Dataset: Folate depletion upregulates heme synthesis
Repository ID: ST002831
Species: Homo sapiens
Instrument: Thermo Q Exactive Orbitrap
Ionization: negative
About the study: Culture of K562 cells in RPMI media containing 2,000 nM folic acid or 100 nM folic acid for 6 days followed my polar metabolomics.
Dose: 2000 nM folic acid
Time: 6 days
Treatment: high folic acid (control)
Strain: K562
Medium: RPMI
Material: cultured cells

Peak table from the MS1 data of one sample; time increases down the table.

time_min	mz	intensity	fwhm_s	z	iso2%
3.68	199.170	1.7e5	39	-	-
3.68	96.977	1.6e5	28	-	-
3.68	153.019	1.5e5	43	-	-
3.72	213.040	7.3e5	24	1	-
3.72	184.062	3.9e5	17	-	-
3.72	166.051	2.3e5	24	-	-
3.72	289.020	1.6e5	18	-	-
3.72	207.041	1.3e5	13	-	-
3.72	129.092	1.2e5	41	-	-
3.72	178.014	1.1e5	13	-	-
3.72	229.055	1.0e5	13	-	-
3.72	163.061	9.8e4	9	-	-
3.72	346.041	9.8e4	19	-	-
3.72	356.074	9.1e4	17	-	-
3.75	144.030	9.2e5	6	-	-
3.75	226.047	1.7e5	16	-	-
3.75	205.160	1.5e5	52	-	-
3.75	331.078	1.1e5	15	-	-
3.75	212.028	1.1e5	13	-	-
3.75	297.025	1.0e5	14	-	-
3.75	742.542	9.8e4	13	-	-
3.75	306.055	8.8e4	19	-	-
3.79	185.076	4.8e5	17	-	-
3.79	137.036	4.0e5	19	-	-
3.79	125.996	3.3e5	15	-	-
3.79	185.037	3.2e5	9	-	-
3.79	371.026	2.6e5	19	1	-
3.79	421.110	1.6e5	39	1	-
3.79	141.991	1.4e5	17	-	-
3.79	116.959	9.2e4	9	-	-
3.79	373.078	9.1e4	23	-	-
3.81	393.008	5.5e5	15	1	-
3.82	215.067	7.9e5	17	-	-
3.82	289.101	6.9e5	29	1	-
3.82	284.041	4.7e5	27	-	-
3.82	96.993	4.1e5	22	-	-
3.82	204.051	3.7e5	37	-	-
3.82	282.081	1.5e5	19	-	-
3.82	257.077	1.5e5	23	-	-
3.82	273.942	1.2e5	12	-	-
